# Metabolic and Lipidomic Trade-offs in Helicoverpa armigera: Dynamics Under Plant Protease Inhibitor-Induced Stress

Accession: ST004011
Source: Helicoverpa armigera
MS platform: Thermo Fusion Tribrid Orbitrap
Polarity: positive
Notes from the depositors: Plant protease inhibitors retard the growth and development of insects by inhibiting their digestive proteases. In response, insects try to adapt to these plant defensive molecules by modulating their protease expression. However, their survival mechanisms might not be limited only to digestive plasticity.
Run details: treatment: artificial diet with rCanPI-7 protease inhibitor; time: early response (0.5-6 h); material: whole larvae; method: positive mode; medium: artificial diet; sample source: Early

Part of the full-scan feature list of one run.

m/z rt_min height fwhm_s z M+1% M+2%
1006.6309 2.46 8.6e5 19 - - -
928.6399 2.46 5.2e5 12 1 53 -
964.5841 2.46 4.7e5 17 1 63 83
839.5872 2.46 3.4e5 12 1 33 -
521.3057 2.46 2.8e5 19 - - -
1006.1367 2.46 2.6e5 9 - - -
908.5737 2.46 1.7e5 17 - - -
1008.6378 2.46 1.6e5 16 - - -
1035.5798 2.46 1.5e5 16 - - -
502.3406 2.46 7.8e4 10 - - -
516.8382 2.49 6.2e5 9 - - -
520.2684 2.49 3.4e5 14 - - -
999.0846 2.49 2.3e5 10 - - -
817.6056 2.49 2.1e5 7 - - -
518.2927 2.49 2.0e5 16 - - -
460.2819 2.52 8.8e5 24 - - -
581.3099 2.52 6.4e5 31 1 40 -
447.2625 2.52 4.3e5 16 - - -
520.2916 2.52 3.0e5 14 - - -
1021.1117 2.52 1.4e5 14 - - -
895.5978 2.52 1.3e5 7 - - -
999.5426 2.52 8.8e4 23 - - -
1007.6337 2.54 4.5e5 19 - - -
1040.6292 2.54 4.1e5 17 - - -
307.2269 2.54 2.7e5 27 - - -
546.2800 2.54 1.9e5 35 - - -
560.2932 2.54 1.8e5 23 - - -
263.2370 2.54 1.6e5 10 - - -
1027.6737 2.54 1.4e5 12 - - -
782.5704 2.54 9.2e4 28 - - -
802.9920 2.57 2.7e5 19 - - -
418.3892 2.57 1.9e5 7 - - -
665.4982 2.57 1.5e5 14 - - -
482.3692 2.57 1.2e5 11 - - -
1065.6129 2.57 1.0e5 21 - - -
502.2816 2.57 9.5e4 14 - - -
520.2756 2.60 1.6e5 16 - - -
511.3042 2.60 1.4e5 12 - - -
1030.5985 2.60 1.4e5 23 1 76 -
325.2373 2.60 1.3e5 19 - - -
366.3367 2.60 1.3e5 14 - - -
506.2889 2.60 1.1e5 12 - - -
791.9566 2.60 9.8e4 14 - - -
1051.6236 2.63 3.1e5 14 1 85 -
560.3037 2.63 1.3e5 18 - - -
678.4791 2.63 1.2e5 9 - - -
453.2697 2.63 1.2e5 11 - - -
1042.0926 2.63 9.7e4 19 - - -
849.6700 2.66 1.1e6 12 1 51 16
1041.5907 2.66 6.3e5 14 1 58 20
972.6031 2.66 2.0e5 14 - - -
330.3517 2.66 1.7e5 16 - - -
545.3295 2.66 1.5e5 19 - - -
675.4462 2.66 9.5e4 14 - - -
1049.1167 2.66 8.8e4 9 - - -
318.3002 2.66 6.1e4 32 - - -
336.3109 2.66 4.4e4 34 - - -
546.3556 2.69 6.9e5 20 1 33 -
840.5733 2.69 6.6e5 11 1 50 11
610.3096 2.69 5.9e5 23 1 34 -
355.2843 2.69 4.6e5 20 1 23 -
522.2567 2.69 3.3e5 32 - - -
914.6108 2.69 2.7e5 11 1 45 -
792.4577 2.69 9.0e4 12 - - -
373.2950 2.69 7.7e4 14 - - -
862.5516 2.69 7.3e4 18 - - -
1056.6264 2.69 6.9e4 12 - - -
431.2349 2.69 5.9e4 11 - - -
817.6313 2.69 5.1e4 14 - - -
396.3453 2.69 5.1e4 14 - - -
330.3483 2.72 5.3e5 12 1 21 -
330.3223 2.72 2.4e5 12 - - -
542.3466 2.72 1.5e5 9 - - -
438.3426 2.72 1.2e5 12 - - -
330.3582 2.72 9.5e4 11 - - -
412.3423 2.72 9.4e4 9 - - -
331.3492 2.72 8.0e4 7 - - -
410.4107 2.72 7.7e4 16 - - -
308.2302 2.72 5.8e4 11 - - -
652.2157 2.72 5.5e4 11 - - -
590.2447 2.75 1.7e5 16 - - -
397.3061 2.75 1.3e5 11 - - -
678.2971 2.75 1.1e5 20 - - -
1050.5942 2.75 1.1e5 13 - - -
316.2848 2.75 9.0e4 20 - - -
377.2900 2.75 8.7e4 9 - - -
590.4276 2.75 8.3e4 9 - - -
275.2006 2.75 8.2e4 14 - - -
520.4070 2.75 6.9e4 11 - - -
330.3177 2.75 6.7e4 9 - - -
658.2323 2.75 6.6e4 16 - - -
547.2835 2.75 4.4e4 20 - - -
395.2769 2.78 6.1e5 16 1 23 -
485.2899 2.78 4.7e5 16 1 35 -
1058.6528 2.78 2.0e5 9 1 51 -
632.4556 2.78 1.0e5 14 - - -
352.3186 2.78 9.7e4 16 - - -
816.6279 2.78 9.1e4 9 - - -
351.2508 2.78 6.8e4 11 - - -
322.2741 2.78 6.6e4 11 - - -
1026.6007 2.78 6.2e4 22 - - -
333.2634 2.78 5.6e4 11 - - -
394.3293 2.78 4.4e4 9 - - -
532.3554 2.81 8.8e5 16 1 30 21
509.2796 2.81 4.6e5 14 1 34 -
531.3352 2.81 3.9e5 14 1 24 -
506.4207 2.81 3.4e5 14 1 37 -
539.3200 2.81 3.3e5 14 1 32 -
507.2720 2.81 2.8e5 14 1 41 -
518.3402 2.81 1.7e5 22 - - -
411.2509 2.81 1.6e5 13 - - -
525.2536 2.81 9.3e4 9 - - -
516.8382 2.81 9.1e4 14 - - -
568.3374 2.81 9.0e4 20 - - -
383.1855 2.81 8.6e4 13 - - -
555.2929 2.81 8.5e4 14 - - -
902.5184 2.81 6.8e4 9 - - -
400.2120 2.84 5.6e5 14 1 29 -
860.5399 2.84 2.1e5 14 1 44 -
401.2299 2.84 1.9e5 13 1 30 -
319.2243 2.84 1.7e5 14 - - -
924.5002 2.84 1.2e5 9 1 52 -
417.2038 2.84 8.1e4 13 - - -
805.5148 2.84 6.5e4 7 - - -
405.1674 2.84 5.6e4 7 - - -
423.2854 2.84 5.4e4 7 - - -
421.1413 2.84 5.0e4 7 - - -
409.1938 2.84 4.4e4 18 - - -
353.2662 2.87 4.0e5 11 1 28 -
379.2481 2.87 1.9e5 14 1 23 -
530.3216 2.87 1.5e5 25 - - -
341.2064 2.87 1.4e5 16 - - -
272.2584 2.87 1.2e5 18 - - -
279.2319 2.90 5.9e5 23 1 18 -
297.2424 2.90 4.9e5 18 1 15 -
300.3261 2.90 3.4e5 14 1 19 -
789.9887 2.90 1.4e5 11 2 82 -
502.3739 2.90 1.2e5 11 - - -
326.3783 2.90 1.1e5 14 - - -
890.6102 2.90 8.9e4 11 1 67 -
555.3542 2.90 7.2e4 27 - - -
680.4812 2.90 6.6e4 20 - - -
261.2213 2.90 5.8e4 22 - - -
805.6439 2.90 5.2e4 11 - - -
507.3339 2.90 4.8e4 9 - - -
281.2475 2.90 4.3e4 20 - - -
328.2847 2.93 7.3e5 14 1 18 -
374.2592 2.93 6.3e5 14 1 29 -
496.3621 2.93 5.7e5 14 - - -
973.6267 2.93 4.8e5 11 1 58 -
836.5401 2.93 3.5e5 11 1 55 -
1017.5902 2.93 2.5e5 13 1 82 -
534.3548 2.93 2.2e5 11 1 36 -
496.3067 2.93 2.2e5 9 1 31 -
313.2737 2.93 2.1e5 16 1 19 -
499.6370 2.93 1.7e5 9 - - -
493.0772 2.93 1.7e5 11 - - -
825.6698 2.93 1.5e5 11 1 51 -
496.3803 2.93 1.4e5 11 - - -
926.6217 2.93 1.0e5 7 - - -
848.5996 2.93 7.8e4 11 - - -
901.5046 2.93 7.1e4 11 - - -
458.3480 2.93 6.6e4 22 - - -
546.4009 2.93 6.6e4 18 - - -
494.0693 2.93 5.4e4 7 - - -
500.6481 2.93 5.3e4 7 - - -
400.3786 2.96 9.9e5 20 1 28 4
1037.6554 2.96 8.5e5 13 1 55 -
478.3294 2.96 5.4e5 14 1 27 -
765.9889 2.96 4.5e5 9 2 75 -
777.9889 2.96 3.7e5 9 2 76 -
995.6088 2.96 2.7e5 11 1 44 -
497.3213 2.96 2.6e5 11 - - -
327.3371 2.96 2.3e5 16 - - -
781.6440 2.96 1.7e5 11 1 63 -
580.2930 2.96 1.4e5 14 - - -
982.6311 2.96 1.2e5 13 1 43 -
878.5182 2.96 1.1e5 11 - - -
576.2807 2.96 9.9e4 16 - - -
1016.1245 2.96 9.3e4 7 - - -
540.3772 2.96 8.9e4 14 - - -
722.2846 2.96 8.6e4 18 - - -
641.4982 2.96 8.0e4 11 - - -
648.2802 2.96 7.6e4 14 - - -
925.0976 2.96 7.3e4 9 - - -
1034.6527 2.96 7.0e4 11 1 75 -
799.9827 2.96 6.9e4 11 2 93 -
651.4462 2.96 6.6e4 16 - - -
1053.6291 2.96 6.6e4 11 1 88 -
896.5634 2.96 5.2e4 14 - - -
716.2679 2.96 5.0e4 18 - - -
776.5739 2.96 4.7e4 25 - - -
483.2743 2.96 4.7e4 25 - - -
586.3096 2.99 8.2e5 16 1 32 7
496.3741 2.99 1.7e5 16 - - -
518.8244 2.99 1.4e5 9 - - -
1081.6429 2.99 1.3e5 9 - - -
1004.6111 2.99 1.3e5 14 - - -
476.2755 2.99 1.2e5 14 - - -
496.2946 2.99 9.4e4 11 - - -
